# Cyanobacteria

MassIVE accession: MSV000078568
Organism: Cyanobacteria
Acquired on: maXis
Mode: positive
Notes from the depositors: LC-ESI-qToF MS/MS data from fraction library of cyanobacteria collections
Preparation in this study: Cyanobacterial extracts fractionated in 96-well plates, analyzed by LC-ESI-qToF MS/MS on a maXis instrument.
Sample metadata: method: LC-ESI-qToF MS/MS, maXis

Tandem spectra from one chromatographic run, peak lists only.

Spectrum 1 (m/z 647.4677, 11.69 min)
"147.048","195";
"193.049","258";
"211.062","836";
"229.065","219";
"243.940","279";
"405.178","247";
"423.203","439";
"461.255","195";
"475.305","272";
"476.305","205";
"479.258","265";
"535.327","1000";
"536.323","223";
"537.326","268";
"576.891","195";
"644.493","233";
"645.385","237";
"645.497","282"

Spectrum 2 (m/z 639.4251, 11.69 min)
"122.100","483";
"156.063","516";
"210.116","483";
"226.962","571";
"255.239","637";
"262.224","615";
"283.261","769";
"311.287","527";
"362.934","549";
"369.875","538";
"426.324","505";
"504.134","571";
"551.401","516";
"569.315","659";
"571.726","505";
"576.676","637";
"637.346","967";
"637.386","1000"

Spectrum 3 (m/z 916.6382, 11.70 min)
"135.007","504";
"226.950","937";
"335.165","478";
"362.070","450";
"377.175","478";
"430.902","496";
"441.173","640";
"461.004","478";
"481.280","532";
"506.232","469";
"519.260","496";
"677.986","514";
"789.988","1000";
"797.548","631";
"882.571","459";
"913.206","784";
"913.586","478";
"914.578","567"

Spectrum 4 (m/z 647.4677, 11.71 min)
"149.056","92";
"176.150","79";
"226.947","131";
"335.220","94";
"349.125","78";
"362.928","107";
"423.193","303";
"430.909","101";
"447.898","172";
"461.250","126";
"535.321","1000";
"536.327","452";
"592.388","139";
"615.346","78";
"644.490","85";
"644.604","81";
"645.363","179";
"645.487","104"

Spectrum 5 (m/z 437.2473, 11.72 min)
"184.886","542";
"188.993","1000";
"201.028","482";
"209.121","422";
"232.900","422";
"243.940","434";
"303.149","554";
"369.152","627";
"372.154","446";
"379.913","434";
"389.916","434";
"398.120","554";
"434.233","530";
"434.274","325";
"435.218","397";
"435.285","337"

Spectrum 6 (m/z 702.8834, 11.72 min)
"158.966","553";
"184.209","95";
"197.975","95";
"223.208","99";
"226.951","1000";
"228.950","122";
"280.255","99";
"362.927","205";
"430.912","837";
"432.910","116";
"434.959","95";
"478.847","110";
"498.902","148";
"499.907","162";
"500.913","110";
"566.880","319";
"639.410","124";
"661.913","103"

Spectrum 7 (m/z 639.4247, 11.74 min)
"112.054","355";
"122.100","313";
"163.096","337";
"181.048","458";
"199.090","380";
"221.970","307";
"244.136","319";
"253.070","674";
"265.963","343";
"283.262","380";
"327.144","476";
"383.206","1000";
"439.275","331";
"495.331","560";
"569.314","596";
"637.341","573";
"637.846","753";
"637.911","337"

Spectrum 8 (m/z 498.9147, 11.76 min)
"90.978","89";
"95.866","72";
"158.965","230";
"184.888","71";
"197.982","66";
"226.952","1000";
"265.967","85";
"266.170","72";
"294.936","103";
"301.184","77";
"362.923","116";
"393.267","66";
"455.310","218";
"456.371","83";
"496.314","78";
"496.841","114";
"497.271","94";
"497.357","67"

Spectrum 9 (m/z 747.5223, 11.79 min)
"205.085","431";
"223.102","264";
"226.953","535";
"233.078","209";
"251.092","1000";
"252.093","478";
"269.102","313";
"403.204","193";
"463.233","261";
"575.348","358";
"576.405","232";
"635.386","292";
"687.474","324";
"709.363","191";
"744.533","420";
"744.823","196";
"745.347","201";
"745.536","681"

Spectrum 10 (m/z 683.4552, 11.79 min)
"128.143","688";
"183.132","484";
"188.071","516";
"226.950","1000";
"265.968","741";
"267.184","484";
"283.264","527";
"287.143","892";
"298.290","527";
"362.928","913";
"447.906","956";
"496.269","516";
"619.510","494";
"663.442","774";
"680.473","580";
"681.383","881";
"681.686","527";
"681.871","548"

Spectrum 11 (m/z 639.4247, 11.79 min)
"126.063","267";
"226.948","364";
"228.243","321";
"243.943","310";
"253.082","283";
"261.136","278";
"265.959","583";
"283.259","1000";
"284.999","267";
"383.200","390";
"401.937","262";
"554.288","273";
"569.313","305";
"570.313","315";
"606.427","273";
"607.874","257";
"637.564","299";
"637.851","604"

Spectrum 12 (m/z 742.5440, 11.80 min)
"205.085","399";
"226.953","313";
"233.092","209";
"251.092","1000";
"252.101","199";
"265.959","212";
"269.105","307";
"430.904","203";
"463.227","279";
"469.929","250";
"553.387","203";
"557.328","212";
"572.388","190";
"575.373","218";
"605.901","310";
"630.396","519";
"635.388","263";
"687.474","190"

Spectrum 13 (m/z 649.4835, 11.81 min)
"158.961","102";
"167.067","132";
"195.066","355";
"213.074","413";
"226.951","223";
"231.097","98";
"305.171","121";
"365.191","143";
"426.221","130";
"477.320","296";
"498.896","102";
"535.320","185";
"537.339","234";
"538.340","104";
"589.445","196";
"590.445","130";
"635.727","104";
"647.446","1000"

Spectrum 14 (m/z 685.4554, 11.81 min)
"122.097","96";
"158.969","89";
"165.090","74";
"226.948","84";
"271.148","78";
"283.321","76";
"311.292","110";
"329.166","81";
"362.924","91";
"447.897","108";
"455.271","76";
"469.909","81";
"475.959","91";
"520.569","84";
"614.337","91";
"617.054","79";
"682.520","113";
"683.434","1000"

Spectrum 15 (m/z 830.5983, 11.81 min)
"158.961","630";
"226.951","977";
"243.943","567";
"260.173","661";
"270.143","599";
"295.116","1000";
"328.158","543";
"334.165","725";
"353.997","488";
"525.345","512";
"547.319","449";
"656.403","488";
"692.851","449";
"718.457","646";
"770.554","945";
"771.549","937";
"826.700","811";
"828.561","787"

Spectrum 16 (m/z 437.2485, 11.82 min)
"149.021","555";
"199.100","543";
"216.094","506";
"232.979","494";
"265.959","1000";
"270.971","543";
"307.116","494";
"357.164","555";
"359.323","605";
"370.997","580";
"374.263","494";
"393.208","704";
"399.320","580";
"434.241","543";
"434.285","839";
"435.175","543";
"435.216","888";
"435.298","864"

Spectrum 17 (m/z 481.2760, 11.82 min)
"133.103","207";
"194.185","215";
"226.955","203";
"254.277","177";
"262.076","215";
"269.136","233";
"328.358","164";
"352.191","220";
"364.901","177";
"413.258","207";
"415.926","164";
"419.383","181";
"441.295","1000";
"442.307","289";
"443.298","237";
"444.306","172";
"478.288","172";
"479.263","267"

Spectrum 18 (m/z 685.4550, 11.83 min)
"90.975","98";
"129.986","68";
"158.967","67";
"226.954","88";
"233.821","80";
"243.936","74";
"253.069","80";
"297.277","97";
"313.302","83";
"361.226","74";
"364.198","73";
"379.918","74";
"429.073","112";
"430.921","91";
"496.266","78";
"529.307","68";
"566.898","90";
"683.432","1000"

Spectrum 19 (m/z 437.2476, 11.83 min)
"157.086","673";
"184.889","818";
"185.882","655";
"188.059","655";
"205.120","691";
"231.009","818";
"232.976","745";
"252.873","855";
"268.301","709";
"301.205","673";
"312.165","836";
"369.259","655";
"375.270","691";
"407.225","872";
"434.291","764";
"435.189","891";
"435.289","964";
"435.336","1000"

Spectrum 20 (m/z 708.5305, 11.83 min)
"226.959","80";
"360.043","94";
"371.162","125";
"439.203","156";
"440.204","103";
"495.264","591";
"496.265","200";
"551.325","276";
"552.328","169";
"564.303","94";
"594.402","84";
"607.389","110";
"608.402","123";
"663.452","1000";
"664.460","314";
"665.453","100";
"705.510","154";
"706.491","102"

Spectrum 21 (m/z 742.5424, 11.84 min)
"200.963","194";
"205.081","240";
"226.948","258";
"233.081","271";
"251.090","1000";
"260.136","203";
"265.958","388";
"269.096","351";
"290.142","375";
"305.170","363";
"381.225","215";
"382.224","246";
"632.404","360";
"635.373","209";
"685.501","209";
"687.481","298";
"738.516","209";
"740.433","194"

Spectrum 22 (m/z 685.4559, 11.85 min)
"158.964","147";
"228.141","48";
"239.097","51";
"250.105","55";
"265.116","48";
"301.181","55";
"362.926","76";
"379.909","48";
"430.913","62";
"447.908","56";
"467.342","69";
"606.942","47";
"614.351","72";
"618.296","49";
"663.450","53";
"664.472","68";
"682.739","54";
"683.433","1000"

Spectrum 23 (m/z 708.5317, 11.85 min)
"226.952","259";
"229.948","120";
"250.149","158";
"301.972","115";
"439.207","365";
"495.262","979";
"496.266","293";
"497.274","248";
"551.326","804";
"552.330","214";
"553.331","162";
"607.391","167";
"608.402","118";
"639.403","141";
"663.451","1000";
"664.454","492";
"665.461","207";
"705.448","124"

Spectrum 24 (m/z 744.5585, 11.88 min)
"205.085","171";
"233.081","458";
"251.091","1000";
"269.102","604";
"403.202","132";
"463.226","133";
"515.338","149";
"572.389","184";
"573.396","180";
"575.359","182";
"576.353","123";
"632.410","141";
"635.377","127";
"684.519","149";
"687.479","381";
"688.483","131";
"689.478","151";
"742.522","288"

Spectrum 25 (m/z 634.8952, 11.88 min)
"158.965","990";
"161.017","141";
"226.951","1000";
"235.131","197";
"294.937","155";
"362.923","727";
"430.913","744";
"431.951","168";
"469.935","178";
"498.893","217";
"503.290","155";
"520.566","155";
"563.358","145";
"568.960","148";
"569.315","217";
"595.480","148";
"598.376","184";
"609.760","214"

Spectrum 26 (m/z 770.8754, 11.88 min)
"108.080","333";
"158.962","341";
"226.953","1000";
"227.000","110";
"251.097","114";
"267.985","97";
"269.099","97";
"362.924","189";
"363.940","97";
"430.913","464";
"433.980","97";
"441.755","126";
"498.902","320";
"566.884","189";
"634.875","223";
"702.854","114";
"704.411","105";
"767.595","158"

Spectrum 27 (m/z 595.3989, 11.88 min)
"140.076","480";
"226.949","1000";
"239.269","470";
"254.286","520";
"255.300","510";
"282.313","630";
"294.153","480";
"362.934","510";
"430.914","460";
"460.923","550";
"511.207","470";
"525.298","960";
"526.281","580";
"553.457","680";
"553.529","500";
"555.441","540";
"593.444","480";
"593.511","530"

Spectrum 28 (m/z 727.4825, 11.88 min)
"130.160","20";
"194.122","22";
"208.139","20";
"223.003","20";
"250.149","34";
"269.105","21";
"283.201","24";
"293.171","37";
"294.163","20";
"375.187","20";
"382.217","23";
"388.859","20";
"461.244","24";
"685.435","1000";
"686.437","425";
"687.443","190";
"688.437","25";
"725.501","30"

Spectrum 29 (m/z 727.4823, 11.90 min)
"135.000","27";
"171.089","26";
"226.949","45";
"227.057","25";
"293.170","36";
"321.221","24";
"349.176","40";
"370.105","26";
"488.856","26";
"524.602","25";
"674.610","25";
"685.434","1000";
"686.438","424";
"687.443","98";
"688.430","38";
"703.534","29";
"723.477","38";
"725.416","27"

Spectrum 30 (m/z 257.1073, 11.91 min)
"90.975","781";
"187.053","1000";
"225.134","920"

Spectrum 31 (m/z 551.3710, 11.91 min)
"136.112","319";
"158.964","341";
"184.109","348";
"254.282","526";
"265.966","496";
"287.248","326";
"311.287","378";
"336.946","407";
"362.927","407";
"401.192","385";
"464.522","378";
"465.240","363";
"481.263","1000";
"483.387","363";
"503.236","356";
"534.559","326";
"549.365","719";
"549.580","407"

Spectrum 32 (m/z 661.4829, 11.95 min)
"151.074","381";
"158.965","400";
"215.998","265";
"225.077","1000";
"226.949","353";
"311.294","260";
"362.920","451";
"377.199","614";
"437.217","591";
"490.323","274";
"549.334","884";
"550.341","363";
"589.333","256";
"657.364","302";
"658.495","274";
"659.342","344";
"659.487","265";
"659.858","326"

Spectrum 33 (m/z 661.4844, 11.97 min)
"151.074","219";
"179.072","327";
"197.083","324";
"207.065","151";
"225.076","607";
"226.945","211";
"233.158","162";
"265.070","165";
"377.193","388";
"437.211","412";
"438.216","182";
"549.341","1000";
"550.347","324";
"551.340","153";
"601.444","228";
"602.454","186";
"658.362","211";
"659.864","153"

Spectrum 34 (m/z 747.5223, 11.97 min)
"187.074","171";
"205.085","256";
"226.951","271";
"251.092","846";
"252.095","158";
"290.129","171";
"308.152","201";
"430.908","160";
"489.315","154";
"490.318","182";
"572.390","203";
"575.353","299";
"633.421","180";
"687.479","276";
"688.481","167";
"744.537","1000";
"744.832","226";
"745.540","908"

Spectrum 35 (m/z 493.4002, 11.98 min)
"135.002","250";
"136.040","390";
"143.939","256";
"149.029","311";
"189.053","281";
"216.100","268";
"305.152","262";
"305.176","354";
"357.157","256";
"376.337","262";
"381.263","1000";
"406.302","281";
"411.171","287";
"412.924","311";
"455.120","421";
"455.307","616";
"463.285","348";
"491.392","274"

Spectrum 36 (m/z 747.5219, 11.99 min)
"205.087","501";
"226.951","274";
"233.079","196";
"243.965","141";
"251.091","1000";
"252.092","371";
"311.115","168";
"447.894","163";
"460.288","168";
"463.226","254";
"572.378","265";
"573.395","214";
"575.342","247";
"632.406","324";
"685.520","190";
"744.537","740";
"744.821","148";
"745.542","965"

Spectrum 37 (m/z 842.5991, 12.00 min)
"226.952","1000";
"265.965","308";
"291.198","318";
"318.169","315";
"328.151","220";
"346.165","794";
"365.179","224";
"430.921","220";
"430.930","304";
"566.883","318";
"585.449","238";
"634.875","283";
"670.419","231";
"671.431","234";
"730.455","343";
"782.561","885";
"784.552","252";
"787.553","220"

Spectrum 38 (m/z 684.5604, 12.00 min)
"121.062","313";
"158.972","389";
"179.071","570";
"225.077","1000";
"226.955","486";
"265.963","424";
"293.167","313";
"379.905","486";
"467.338","417";
"493.366","354";
"498.907","326";
"613.343","458";
"615.395","333";
"615.824","542";
"619.351","340";
"639.501","320";
"681.586","577";
"682.888","347"

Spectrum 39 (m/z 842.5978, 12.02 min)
"226.153","208";
"226.952","1000";
"300.158","295";
"318.170","412";
"328.153","208";
"346.165","750";
"347.170","237";
"362.930","243";
"364.172","287";
"430.911","312";
"566.890","278";
"585.454","262";
"670.431","257";
"702.847","202";
"730.438","252";
"782.541","240";
"783.566","472";
"840.693","222"

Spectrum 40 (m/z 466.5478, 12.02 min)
"108.077","394";
"129.987","848";
"158.963","899";
"212.978","495";
"226.954","687";
"232.090","434";
"242.285","556";
"265.962","737";
"277.178","465";
"293.170","465";
"363.936","414";
"383.166","414";
"403.375","424";
"463.305","1000";
"463.779","879";
"464.289","606";
"464.356","434";
"464.764","515"

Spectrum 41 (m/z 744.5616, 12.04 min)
"108.080","152";
"133.113","109";
"205.085","240";
"226.945","216";
"233.081","133";
"234.078","148";
"251.093","1000";
"252.097","120";
"265.960","242";
"269.103","238";
"319.177","122";
"403.947","109";
"411.215","109";
"463.234","120";
"572.392","118";
"669.477","116";
"685.532","185";
"687.472","109"

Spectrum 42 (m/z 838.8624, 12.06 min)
"226.951","1000";
"282.146","179";
"300.159","130";
"318.169","121";
"346.165","399";
"364.176","138";
"430.915","309";
"498.903","156";
"566.891","448";
"605.903","111";
"634.875","303";
"635.886","119";
"670.428","171";
"702.859","267";
"730.448","213";
"771.488","167";
"782.542","283";
"783.545","253"

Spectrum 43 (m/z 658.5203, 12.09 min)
"133.062","163";
"161.062","201";
"179.071","143";
"189.053","131";
"207.065","202";
"225.076","1000";
"377.191","213";
"378.193","121";
"397.216","128";
"416.238","132";
"434.250","272";
"435.259","152";
"489.316","456";
"546.376","577";
"547.379","238";
"549.338","273";
"601.446","343";
"656.480","121"

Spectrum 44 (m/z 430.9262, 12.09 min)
"74.941","56";
"129.995","46";
"158.965","142";
"226.952","1000";
"227.954","81";
"230.003","53";
"260.041","63";
"296.948","73";
"304.975","49";
"311.301","60";
"342.190","60";
"362.925","44";
"374.263","46";
"416.263","51";
"428.262","44";
"429.236","44";
"429.275","53";
"429.319","148"

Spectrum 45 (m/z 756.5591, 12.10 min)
"159.201","204";
"173.066","204";
"207.135","288";
"226.947","224";
"246.154","221";
"256.134","458";
"292.151","241";
"302.138","271";
"317.174","351";
"320.150","1000";
"321.151","542";
"472.268","442";
"584.386","749";
"585.397","321";
"644.419","863";
"645.411","378";
"696.517","602";
"697.517","204"

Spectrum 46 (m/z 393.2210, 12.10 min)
"127.107","438";
"149.025","369";
"158.870","412";
"158.962","1000";
"226.956","693";
"255.055","316";
"265.976","588";
"266.138","342";
"282.810","351";
"303.118","412";
"305.218","307";
"350.185","307";
"390.191","430";
"390.248","351";
"391.190","360";
"391.222","351"

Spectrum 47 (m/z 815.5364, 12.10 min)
"150.130","1000";
"177.091","505";
"188.138","560";
"205.086","505";
"226.952","934";
"300.160","505";
"331.083","505";
"377.199","505";
"446.364","516";
"509.489","494";
"609.878","516";
"661.460","516";
"663.481","604";
"727.589","494";
"749.603","945";
"811.732","725";
"812.554","538";
"813.553","626"

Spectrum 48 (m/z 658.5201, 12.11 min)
"165.060","185";
"179.069","116";
"197.083","119";
"207.065","479";
"225.074","1000";
"226.078","153";
"265.067","141";
"293.168","103";
"377.195","270";
"434.249","216";
"437.214","216";
"489.320","200";
"546.376","277";
"547.374","127";
"549.337","335";
"550.352","186";
"601.440","198";
"656.355","119"

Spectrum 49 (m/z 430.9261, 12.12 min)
"158.964","304";
"159.970","43";
"168.031","46";
"173.118","40";
"184.882","46";
"219.136","58";
"226.952","1000";
"227.960","84";
"228.961","56";
"229.252","41";
"294.947","64";
"311.295","76";
"362.916","40";
"397.228","40";
"415.274","55";
"428.369","51";
"429.213","54";
"429.317","77"

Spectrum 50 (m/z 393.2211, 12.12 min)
"149.026","457";
"158.963","1000";
"192.934","346";
"195.119","354";
"226.948","567";
"257.068","315";
"322.950","394";
"349.187","299";
"355.358","331";
"362.184","457";
"391.200","465";
"391.260","276"

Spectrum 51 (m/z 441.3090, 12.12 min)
"141.126","506";
"158.978","448";
"165.011","402";
"215.107","540";
"275.113","793";
"282.321","678";
"311.186","437";
"315.098","437";
"315.154","460";
"371.166","989";
"399.244","402";
"438.235","724";
"438.502","368";
"438.991","471";
"439.224","414";
"439.283","1000";
"439.498","666";
"439.771","552"

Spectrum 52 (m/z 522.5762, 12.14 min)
"111.045","944";
"151.047","639";
"158.963","583";
"175.037","694";
"216.923","777";
"221.135","625";
"226.952","861";
"265.966","639";
"284.173","681";
"317.916","777";
"320.870","597";
"373.155","597";
"455.314","597";
"485.792","1000";
"509.237","667";
"519.319","625";
"519.410","653";
"520.608","722"

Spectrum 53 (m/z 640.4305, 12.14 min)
"122.098","297";
"150.126","329";
"201.045","291";
"283.260","329";
"293.181","297";
"303.056","335";
"329.170","316";
"370.002","323";
"373.278","316";
"461.035","386";
"477.220","316";
"506.421","316";
"569.321","411";
"637.344","1000";
"637.380","722";
"637.847","456";
"638.609","430";
"638.682","392"

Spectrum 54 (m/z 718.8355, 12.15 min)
"158.964","505";
"204.913","228";
"226.950","1000";
"247.826","250";
"265.970","219";
"266.967","219";
"287.197","223";
"301.219","277";
"354.207","255";
"362.923","326";
"395.330","281";
"447.910","589";
"493.202","246";
"508.276","214";
"515.897","259";
"649.490","219";
"715.412","379";
"716.782","487"

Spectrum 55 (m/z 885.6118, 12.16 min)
"158.963","414";
"226.952","320";
"255.933","184";
"362.928","178";
"455.322","344";
"457.341","181";
"466.528","269";
"467.527","184";
"521.012","202";
"547.274","535";
"606.285","329";
"607.289","1000";
"608.286","296";
"609.278","396";
"610.906","311";
"815.512","208";
"882.769","190";
"883.713","299"

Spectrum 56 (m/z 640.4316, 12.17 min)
"133.062","538";
"226.950","1000";
"282.319","581";
"294.713","495";
"301.184","495";
"311.301","506";
"333.950","484";
"401.930","581";
"439.200","484";
"441.295","495";
"507.151","871";
"507.218","516";
"569.317","925";
"571.355","549";
"632.960","516";
"637.357","581";
"638.367","710";
"638.619","559"

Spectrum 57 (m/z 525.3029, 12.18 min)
"137.136","279";
"252.993","262";
"256.961","279";
"257.099","314";
"270.270","273";
"320.854","262";
"321.863","262";
"392.995","291";
"403.907","233";
"441.165","238";
"455.288","244";
"456.316","285";
"460.295","337";
"522.566","762";
"522.587","1000";
"523.099","262";
"523.568","424";
"523.698","285"

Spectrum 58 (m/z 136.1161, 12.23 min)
"82.064","32";
"106.066","59";
"107.082","46";
"108.079","37";
"120.080","77";
"121.088","297";
"122.091","28";
"136.113","1000"

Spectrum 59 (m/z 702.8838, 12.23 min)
"158.961","439";
"226.953","1000";
"228.958","111";
"265.965","169";
"362.926","347";
"377.265","86";
"401.924","98";
"430.915","701";
"431.916","268";
"498.901","201";
"566.897","128";
"633.494","115";
"634.882","98";
"639.409","119";
"672.442","88";
"699.003","90";
"699.508","140";
"700.465","88"

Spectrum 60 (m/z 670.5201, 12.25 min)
"136.119","127";
"150.129","132";
"226.952","518";
"227.094","132";
"265.963","215";
"283.261","174";
"291.191","125";
"294.950","139";
"430.916","291";
"446.251","279";
"447.263","156";
"469.923","147";
"499.910","188";
"558.373","1000";
"559.377","345";
"560.382","205";
"667.399","352";
"668.622","198"
